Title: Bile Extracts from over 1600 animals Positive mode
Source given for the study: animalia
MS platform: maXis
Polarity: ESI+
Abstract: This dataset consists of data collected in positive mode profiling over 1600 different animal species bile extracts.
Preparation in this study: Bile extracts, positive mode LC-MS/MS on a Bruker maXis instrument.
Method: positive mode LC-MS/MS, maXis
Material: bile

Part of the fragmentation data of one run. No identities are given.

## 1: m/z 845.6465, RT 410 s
msms <- data.frame(moz = c(213.164, 241.195, 253.194, 255.208, 257.226, 281.225, 351.302, 352.306, 353.314, 369.313, 370.316, 387.281, 388.283, 389.277, 390.279, 405.290, 406.294, 407.286, 425.299, 427.317, 428.320, 429.319, 439.316, 440.322, 441.329, 445.329, 446.328),
  y = c(3, 4, 4, 5, 9, 6, 100, 27, 4, 46, 11, 82, 21, 26, 5, 26, 8, 11, 3, 76, 26, 3, 19, 7, 6, 17, 5))

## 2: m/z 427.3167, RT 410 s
msms <- data.frame(moz = c(95.090, 131.088, 135.119, 145.106, 147.107, 159.121, 173.135, 175.149, 187.153, 188.165, 189.161, 197.135, 199.138, 211.151, 214.165, 227.144, 239.175, 243.205, 253.189, 254.197, 255.213, 281.134, 295.238, 351.303, 389.268, 425.217, 425.300, 427.316),
  y = c(2, 2, 2, 1, 2, 3, 2, 2, 2, 1, 1, 1, 2, 1, 2, 1, 2, 2, 3, 2, 3, 2, 2, 2, 1, 3, 5, 100))

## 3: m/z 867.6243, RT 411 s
msms <- data.frame(moz = c(351.304, 427.316, 428.320, 429.322, 445.327, 446.329, 463.292, 464.295, 465.291, 481.303),
  y = c(3, 100, 28, 4, 20, 6, 21, 5, 7, 4))

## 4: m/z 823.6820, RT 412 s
msms <- data.frame(moz = c(243.212, 253.196, 255.209, 257.228, 281.225, 351.303, 352.305, 369.315, 370.320, 383.329, 422.358),
  y = c(4, 4, 5, 6, 8, 100, 24, 47, 9, 6, 4))

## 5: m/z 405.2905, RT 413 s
msms <- data.frame(moz = c(131.086, 133.104, 145.105, 147.119, 157.103, 159.119, 171.118, 173.135, 179.063, 185.134, 187.147, 199.149, 201.166, 213.165, 215.180, 227.179, 239.180, 240.181, 241.193, 253.193, 254.203, 255.210, 305.202, 351.302, 387.279, 388.281, 389.277, 390.278),
  y = c(4, 5, 11, 9, 6, 16, 7, 11, 8, 9, 5, 16, 5, 15, 7, 19, 21, 4, 5, 6, 36, 20, 13, 14, 100, 26, 26, 6))

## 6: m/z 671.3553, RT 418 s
msms <- data.frame(moz = c(171.007, 189.017, 245.079, 246.082, 271.093, 272.096, 341.170, 342.176, 353.172, 354.174, 355.280, 367.263),
  y = c(6, 41, 44, 3, 48, 6, 56, 13, 100, 23, 5, 5))

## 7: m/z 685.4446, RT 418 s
msms <- data.frame(moz = c(171.007, 184.074, 189.016, 245.079, 246.086, 255.208, 271.089, 341.116, 341.171, 342.174, 353.167, 354.170, 355.284, 365.243, 367.230, 367.263),
  y = c(5, 4, 11, 62, 5, 5, 12, 9, 100, 18, 18, 5, 4, 5, 5, 5))

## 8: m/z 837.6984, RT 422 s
msms <- data.frame(moz = c(184.077, 201.166, 227.177, 229.194, 255.208, 283.239, 295.240, 351.305, 365.319, 366.321, 383.329, 384.330),
  y = c(4, 3, 3, 3, 7, 4, 4, 4, 100, 27, 40, 10))

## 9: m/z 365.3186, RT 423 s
msms <- data.frame(moz = c(109.105, 119.090, 133.104, 145.101, 147.118, 155.085, 157.097, 159.119, 161.132, 170.113, 171.118, 173.139, 175.149, 183.114, 185.130, 187.151, 197.134, 199.152, 201.166, 211.148, 213.165, 215.179, 252.191, 253.195, 255.210, 257.218, 297.254, 365.320),
  y = c(20, 33, 19, 42, 35, 18, 27, 35, 24, 22, 43, 24, 17, 22, 26, 18, 21, 27, 19, 35, 26, 36, 35, 49, 38, 22, 37, 100))

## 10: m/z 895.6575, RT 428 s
msms <- data.frame(moz = c(159.112, 401.224, 401.291, 402.296, 403.302, 417.299, 419.309, 420.282, 421.301, 439.217, 439.311, 440.294, 441.332, 442.326, 443.316, 457.311, 459.349, 460.348, 461.267, 475.267, 475.298, 477.311, 478.313, 479.312, 480.322, 495.319, 497.288, 497.326),
  y = c(4, 4, 45, 15, 9, 4, 13, 6, 5, 4, 22, 4, 94, 16, 6, 4, 27, 5, 4, 5, 6, 100, 28, 37, 6, 10, 7, 5))

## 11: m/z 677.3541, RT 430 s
msms <- data.frame(moz = c(104.115, 184.076, 219.176, 244.976, 245.078, 246.080, 293.176, 333.235, 335.248, 337.208, 342.188, 343.183, 345.176, 345.203, 345.238, 346.238, 347.240, 349.200, 355.187, 356.193, 361.194, 365.256, 397.159, 410.737, 493.310, 557.367, 557.403, 677.353),
  y = c(2, 9, 2, 2, 21, 4, 2, 3, 3, 2, 3, 5, 2, 3, 2, 2, 3, 3, 26, 5, 2, 7, 4, 2, 2, 2, 4, 100))

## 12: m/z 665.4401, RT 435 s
msms <- data.frame(moz = c(184.077, 245.078, 325.201, 333.173, 333.236, 334.242, 335.223, 355.189),
  y = c(4, 14, 4, 6, 100, 16, 3, 18))

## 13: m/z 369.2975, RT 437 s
msms <- data.frame(moz = c(119.091, 123.118, 129.070, 131.087, 135.121, 145.102, 155.090, 157.103, 159.117, 173.133, 184.076, 187.153, 197.133, 199.151, 201.019, 213.164, 214.165, 225.165, 228.182, 239.181, 254.208, 255.205, 295.242, 327.228, 349.292, 351.230, 351.300, 369.297),
  y = c(7, 6, 7, 6, 6, 17, 6, 11, 17, 8, 6, 13, 6, 13, 6, 13, 7, 13, 6, 9, 8, 9, 6, 7, 6, 6, 13, 100))

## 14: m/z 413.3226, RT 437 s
msms <- data.frame(moz = c(95.088, 105.070, 110.114, 123.124, 133.103, 135.120, 147.114, 159.111, 161.133, 173.098, 173.130, 175.149, 184.074, 185.133, 201.163, 217.194, 227.183, 241.189, 243.216, 255.211, 257.233, 267.187, 327.074, 328.062, 396.413, 411.153, 411.271, 413.321),
  y = c(7, 7, 6, 4, 5, 9, 5, 6, 7, 4, 9, 4, 8, 4, 7, 4, 4, 4, 4, 5, 4, 4, 9, 4, 4, 4, 4, 100))

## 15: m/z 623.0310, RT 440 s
msms <- data.frame(moz = c(125.996, 227.988, 247.930, 248.981, 269.940, 287.944, 289.944, 290.924, 291.937, 329.960, 331.955, 333.958, 351.956, 352.947, 353.951, 373.968, 393.966, 413.974, 415.972, 455.987, 457.992, 475.995, 477.988, 539.899, 540.005, 541.010, 558.019, 623.031),
  y = c(4, 4, 5, 5, 5, 6, 7, 9, 5, 6, 15, 4, 7, 7, 5, 4, 22, 15, 15, 19, 7, 23, 44, 6, 100, 12, 33, 82))

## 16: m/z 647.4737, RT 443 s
msms <- data.frame(moz = c(125.000, 184.074, 185.079, 647.467),
  y = c(5, 100, 6, 31))

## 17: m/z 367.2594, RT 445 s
msms <- data.frame(moz = c(123.119, 131.083, 140.071, 146.113, 147.088, 147.122, 149.130, 157.101, 159.116, 161.135, 163.153, 171.130, 184.050, 184.075, 199.148, 208.172, 208.199, 209.214, 213.165, 215.176, 226.169, 227.187, 243.211, 254.186, 255.208, 351.305, 365.243, 367.258),
  y = c(5, 5, 4, 4, 4, 6, 4, 6, 5, 7, 4, 4, 7, 18, 5, 6, 9, 5, 6, 6, 5, 6, 8, 4, 9, 6, 5, 100))

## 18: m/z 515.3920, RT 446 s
msms <- data.frame(moz = c(119.056, 121.105, 133.107, 142.944, 157.097, 175.074, 213.159, 253.189, 254.206, 256.259, 257.253, 258.255, 337.243, 365.315, 395.301, 399.187, 435.313, 453.321, 455.334, 463.289, 471.295, 479.271, 494.193, 512.321, 512.383, 513.345, 513.492, 515.394),
  y = c(2, 3, 4, 10, 3, 4, 4, 7, 4, 4, 3, 3, 3, 3, 3, 3, 5, 4, 3, 3, 2, 3, 2, 3, 3, 5, 3, 100))

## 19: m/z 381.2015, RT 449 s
msms <- data.frame(moz = c(146.107, 159.113, 171.004, 184.072, 189.016, 190.023, 207.029, 209.131, 230.048, 285.052, 285.107, 286.110, 381.202),
  y = c(3, 3, 4, 9, 100, 10, 3, 4, 3, 4, 42, 7, 14))

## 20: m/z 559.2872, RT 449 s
msms <- data.frame(moz = c(105.069, 109.107, 137.054, 140.071, 142.944, 147.110, 173.117, 226.129, 239.050, 265.108, 271.186, 301.212, 302.217, 387.385, 396.398, 435.308, 439.246, 439.291, 439.335, 440.299, 440.337, 455.321, 479.213, 479.329, 480.320, 557.265, 557.387, 559.286),
  y = c(1, 1, 1, 1, 3, 1, 1, 1, 1, 1, 1, 13, 2, 1, 1, 1, 1, 3, 8, 1, 1, 1, 1, 4, 1, 2, 1, 100))

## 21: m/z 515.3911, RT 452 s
msms <- data.frame(moz = c(135.122, 159.115, 199.144, 211.149, 213.135, 215.139, 228.232, 253.164, 253.195, 254.208, 256.259, 257.267, 283.255, 284.266, 284.299, 285.274, 311.294, 364.256, 365.301, 400.202, 461.275, 512.270, 512.489, 513.285, 513.369, 513.450, 513.477, 515.392),
  y = c(2, 2, 2, 2, 2, 1, 2, 2, 2, 3, 11, 6, 6, 6, 1, 2, 2, 2, 2, 1, 1, 2, 4, 2, 2, 1, 2, 100))

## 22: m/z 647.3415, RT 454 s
msms <- data.frame(moz = c(184.076, 301.143, 335.257, 527.392, 528.387, 567.378, 568.390, 647.342),
  y = c(3, 1, 1, 6, 1, 1, 1, 100))

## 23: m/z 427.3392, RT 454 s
msms <- data.frame(moz = c(105.073, 107.090, 119.092, 120.085, 121.105, 131.095, 145.112, 161.137, 171.108, 175.151, 179.088, 184.072, 187.149, 189.166, 194.113, 195.118, 201.164, 209.114, 211.152, 269.223, 383.133, 385.252, 387.253, 389.239, 395.327, 425.180, 425.307, 427.337),
  y = c(4, 2, 2, 3, 3, 3, 2, 2, 2, 3, 5, 3, 4, 4, 3, 3, 3, 3, 4, 3, 4, 4, 5, 2, 2, 9, 7, 100))

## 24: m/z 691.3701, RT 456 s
msms <- data.frame(moz = c(184.077, 245.082, 301.137, 305.249, 327.221, 335.242, 347.263, 349.267, 411.324, 429.335, 430.354, 571.346, 571.421, 572.416, 689.449, 689.503, 691.367),
  y = c(2, 1, 1, 1, 2, 1, 1, 1, 2, 2, 1, 1, 4, 1, 1, 1, 100))

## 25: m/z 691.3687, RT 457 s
msms <- data.frame(moz = c(184.075, 275.212, 301.139, 301.213, 327.224, 335.240, 348.255, 411.258, 411.321, 415.311, 429.330, 430.334, 571.420, 572.419, 611.409, 689.465, 689.523, 691.368),
  y = c(4, 1, 1, 1, 1, 1, 1, 1, 2, 1, 1, 2, 3, 1, 1, 1, 1, 100))

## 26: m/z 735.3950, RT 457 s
msms <- data.frame(moz = c(184.075, 185.077, 383.214, 735.394),
  y = c(42, 4, 3, 100))

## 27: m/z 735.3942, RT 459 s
msms <- data.frame(moz = c(184.074, 185.077, 186.083, 255.213, 377.253, 381.295, 383.220, 393.296, 615.433, 735.393),
  y = c(65, 6, 3, 2, 3, 5, 7, 2, 2, 100))

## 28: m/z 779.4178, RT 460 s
msms <- data.frame(moz = c(95.092, 109.106, 137.138, 149.136, 178.164, 184.074, 185.081, 189.168, 191.181, 201.162, 203.178, 215.178, 229.192, 271.239, 353.228, 353.318, 354.268, 354.331, 383.222, 391.305, 395.217, 421.243, 596.524, 597.540, 720.512, 721.542, 777.539, 779.421),
  y = c(3, 3, 3, 4, 4, 100, 4, 6, 6, 6, 4, 6, 4, 3, 4, 38, 5, 13, 7, 4, 3, 3, 9, 4, 5, 4, 4, 85))

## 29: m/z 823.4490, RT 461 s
msms <- data.frame(moz = c(109.105, 125.002, 184.074, 185.083, 201.144, 204.049, 226.954, 227.136, 269.172, 309.233, 327.220, 353.275, 363.316, 365.305, 383.222, 385.221, 389.272, 395.205, 395.236, 406.300, 419.302, 429.274, 433.284, 467.338, 468.340, 481.355, 821.625, 823.448),
  y = c(5, 5, 82, 6, 5, 5, 6, 6, 5, 6, 9, 5, 6, 5, 12, 6, 8, 6, 5, 7, 5, 5, 7, 12, 5, 6, 5, 100))

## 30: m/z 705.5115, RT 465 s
msms <- data.frame(moz = c(125.004, 173.137, 184.075, 185.077, 186.081, 226.953, 705.503),
  y = c(3, 4, 100, 7, 3, 3, 50))

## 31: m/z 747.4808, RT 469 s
msms <- data.frame(moz = c(184.075, 287.127, 385.117, 385.233, 386.240, 387.219, 387.257),
  y = c(37, 7, 3, 100, 22, 3, 4))

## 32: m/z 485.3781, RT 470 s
msms <- data.frame(moz = c(109.101, 135.088, 142.919, 142.941, 184.077, 227.183, 256.224, 283.272, 285.220, 443.285, 445.311, 482.469, 483.340, 485.377),
  y = c(2, 2, 2, 4, 3, 2, 2, 2, 2, 3, 2, 3, 3, 100))

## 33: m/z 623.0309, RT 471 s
msms <- data.frame(moz = c(125.997, 168.004, 204.971, 248.972, 269.939, 289.936, 291.934, 329.961, 331.953, 332.935, 351.962, 353.952, 373.963, 393.969, 395.954, 413.973, 415.967, 455.983, 457.978, 475.994, 477.912, 477.988, 478.981, 540.007, 541.010, 558.013, 559.026, 623.032),
  y = c(8, 6, 5, 5, 7, 9, 5, 6, 19, 5, 11, 6, 8, 29, 6, 22, 12, 31, 9, 36, 5, 41, 8, 100, 14, 34, 6, 70))

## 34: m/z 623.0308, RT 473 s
msms <- data.frame(moz = c(168.006, 247.934, 287.948, 289.937, 291.942, 311.947, 329.962, 331.951, 351.959, 353.949, 371.974, 373.966, 393.973, 395.957, 413.976, 414.963, 415.971, 455.985, 457.980, 475.997, 477.990, 478.975, 494.011, 540.003, 541.010, 558.016, 559.020, 623.032),
  y = c(5, 8, 8, 8, 6, 7, 6, 16, 15, 5, 6, 6, 33, 7, 21, 5, 17, 24, 7, 27, 51, 8, 5, 100, 11, 38, 7, 96))

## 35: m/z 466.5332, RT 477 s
msms <- data.frame(moz = c(121.098, 137.133, 138.032, 142.935, 156.992, 157.017, 161.126, 175.118, 191.100, 287.092, 329.253, 399.256, 400.232, 425.292, 426.290, 463.274, 464.247, 464.275, 464.324, 466.533),
  y = c(4, 4, 4, 4, 4, 4, 4, 5, 6, 4, 9, 4, 4, 13, 6, 4, 6, 10, 5, 100))

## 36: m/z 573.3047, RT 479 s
msms <- data.frame(moz = c(111.062, 142.919, 142.940, 156.174, 169.053, 175.037, 175.079, 201.173, 217.041, 239.140, 275.242, 285.273, 374.039, 405.294, 453.255, 453.290, 453.358, 454.331, 461.276, 463.351, 493.354, 494.362, 557.405, 571.335, 571.415, 573.302),
  y = c(1, 1, 3, 1, 1, 1, 1, 1, 1, 1, 1, 1, 1, 1, 1, 2, 6, 1, 1, 1, 2, 1, 1, 1, 3, 100))

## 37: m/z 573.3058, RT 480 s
msms <- data.frame(moz = c(119.083, 126.947, 142.914, 142.942, 209.065, 218.155, 223.151, 255.207, 271.193, 401.344, 453.295, 453.341, 454.357, 455.351, 485.247, 570.354, 571.412, 573.304),
  y = c(2, 2, 2, 4, 2, 2, 2, 2, 2, 2, 2, 6, 4, 2, 2, 2, 33, 100))

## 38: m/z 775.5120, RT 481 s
msms <- data.frame(moz = c(184.075, 185.079, 287.123, 301.138, 397.237, 399.249, 400.250, 401.255),
  y = c(63, 5, 5, 4, 4, 100, 26, 4))

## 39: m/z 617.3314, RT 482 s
msms <- data.frame(moz = c(140.077, 163.158, 184.071, 201.116, 256.263, 297.187, 301.213, 329.242, 330.225, 351.965, 411.946, 413.207, 415.975, 452.162, 475.949, 478.000, 497.388, 498.381, 513.370, 540.000, 559.260, 615.440, 615.615, 617.329),
  y = c(2, 2, 2, 1, 2, 1, 1, 2, 1, 2, 1, 2, 2, 1, 1, 4, 6, 2, 1, 9, 1, 12, 2, 100))

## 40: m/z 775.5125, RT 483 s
msms <- data.frame(moz = c(184.074, 185.076, 399.248, 400.252, 401.255, 413.267),
  y = c(61, 6, 100, 30, 5, 8))

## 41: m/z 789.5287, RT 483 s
msms <- data.frame(moz = c(184.075, 185.075, 287.121, 301.139, 399.249, 400.253, 401.263, 411.196, 411.249, 412.252, 413.265, 414.269, 415.274),
  y = c(62, 5, 4, 5, 100, 36, 5, 3, 19, 8, 95, 27, 5))

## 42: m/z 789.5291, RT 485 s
msms <- data.frame(moz = c(184.075, 301.139, 399.249, 400.254, 401.255, 411.253, 412.255, 413.262, 414.177, 414.264, 415.270),
  y = c(56, 4, 100, 20, 4, 20, 3, 97, 3, 29, 4))

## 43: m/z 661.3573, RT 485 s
msms <- data.frame(moz = c(125.005, 184.075, 239.084, 247.116, 249.108, 261.073, 275.150, 282.140, 283.100, 319.219, 329.236, 329.267, 330.237, 389.205, 403.753, 427.310, 444.293, 495.424, 541.333, 541.411, 542.416, 581.404, 622.425, 658.474, 659.367, 659.444, 659.509, 661.356),
  y = c(1, 2, 1, 1, 1, 1, 1, 1, 1, 1, 1, 1, 1, 1, 1, 1, 1, 1, 1, 4, 1, 2, 1, 2, 1, 3, 1, 100))

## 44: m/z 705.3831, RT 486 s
msms <- data.frame(moz = c(110.111, 124.999, 174.113, 184.074, 185.077, 219.171, 226.951, 264.266, 301.223, 303.148, 308.303, 316.148, 333.225, 337.247, 339.214, 369.317, 399.250, 411.257, 413.244, 424.302, 430.322, 585.432, 586.445, 657.168, 702.413, 703.472, 703.522, 705.383),
  y = c(1, 1, 1, 12, 1, 1, 2, 1, 1, 1, 1, 1, 1, 1, 1, 1, 1, 1, 1, 1, 1, 3, 1, 1, 1, 1, 2, 100))

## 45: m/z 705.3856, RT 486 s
msms <- data.frame(moz = c(98.985, 104.115, 117.075, 125.135, 158.966, 184.074, 185.050, 185.080, 226.943, 278.225, 281.118, 301.149, 303.169, 353.181, 373.258, 399.247, 411.233, 413.261, 430.354, 470.297, 585.384, 585.432, 586.440, 588.425, 625.441, 702.495, 703.496, 705.380),
  y = c(1, 1, 1, 1, 1, 14, 1, 1, 2, 1, 1, 1, 1, 1, 1, 1, 1, 1, 1, 1, 2, 3, 1, 1, 1, 2, 2, 100))

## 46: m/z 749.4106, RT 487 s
msms <- data.frame(moz = c(179.075, 184.042, 184.076, 185.071, 226.952, 255.193, 269.174, 279.195, 283.242, 301.139, 347.215, 356.971, 361.266, 361.302, 399.248, 413.187, 413.234, 413.266, 414.273, 426.260, 570.527, 629.406, 629.461, 694.495, 719.502, 746.533, 747.521, 749.409),
  y = c(1, 1, 21, 1, 2, 1, 1, 1, 1, 2, 1, 1, 1, 2, 2, 1, 4, 5, 2, 1, 2, 1, 2, 1, 1, 1, 1, 100))

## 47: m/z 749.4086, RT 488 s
msms <- data.frame(moz = c(115.073, 184.074, 185.082, 194.998, 302.179, 308.294, 350.235, 363.296, 375.319, 393.300, 399.243, 400.250, 411.266, 413.214, 413.267, 414.261, 416.306, 449.297, 451.341, 570.509, 573.287, 611.477, 629.417, 629.479, 630.472, 745.564, 747.458, 749.409),
  y = c(1, 17, 2, 1, 1, 1, 1, 1, 1, 2, 3, 1, 1, 1, 11, 3, 1, 2, 1, 2, 1, 1, 2, 2, 1, 2, 2, 100))

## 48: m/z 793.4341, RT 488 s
msms <- data.frame(moz = c(146.975, 184.073, 185.078, 301.144, 351.302, 393.294, 399.164, 399.248, 400.248, 401.254, 401.295, 403.295, 405.308, 406.321, 411.264, 413.204, 413.263, 414.260, 415.222, 415.256, 421.236, 421.304, 425.267, 612.569, 613.567, 736.559, 737.550, 793.435),
  y = c(2, 47, 2, 2, 3, 6, 3, 12, 4, 5, 3, 2, 3, 2, 3, 6, 35, 8, 3, 3, 2, 3, 4, 3, 3, 4, 3, 100))

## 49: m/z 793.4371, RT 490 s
msms <- data.frame(moz = c(184.074, 185.076, 301.143, 302.137, 393.293, 399.248, 400.253, 401.230, 401.284, 403.248, 403.310, 405.233, 405.302, 407.300, 413.149, 413.263, 414.219, 414.264, 415.280, 454.305, 791.488, 791.565, 793.428),
  y = c(74, 6, 11, 4, 7, 23, 6, 3, 9, 3, 11, 4, 12, 4, 3, 100, 3, 25, 4, 3, 4, 5, 45))

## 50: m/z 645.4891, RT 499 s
msms <- data.frame(moz = c(118.088, 161.129, 184.066, 199.144, 219.175, 233.210, 241.201, 256.262, 339.194, 427.318, 428.209, 428.325, 445.325, 446.333, 447.278, 642.501, 643.427, 643.484, 645.489),
  y = c(2, 2, 3, 2, 2, 2, 2, 2, 2, 12, 2, 5, 3, 2, 2, 2, 9, 16, 100))

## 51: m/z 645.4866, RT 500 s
msms <- data.frame(moz = c(122.066, 135.004, 145.101, 157.079, 185.073, 259.016, 278.072, 353.226, 365.217, 427.277, 427.308, 427.330, 428.088, 428.291, 445.323, 446.321, 577.272, 643.358, 643.446, 643.501, 645.492),
  y = c(3, 4, 2, 3, 4, 3, 3, 3, 3, 5, 8, 9, 3, 3, 3, 3, 3, 3, 15, 22, 100))
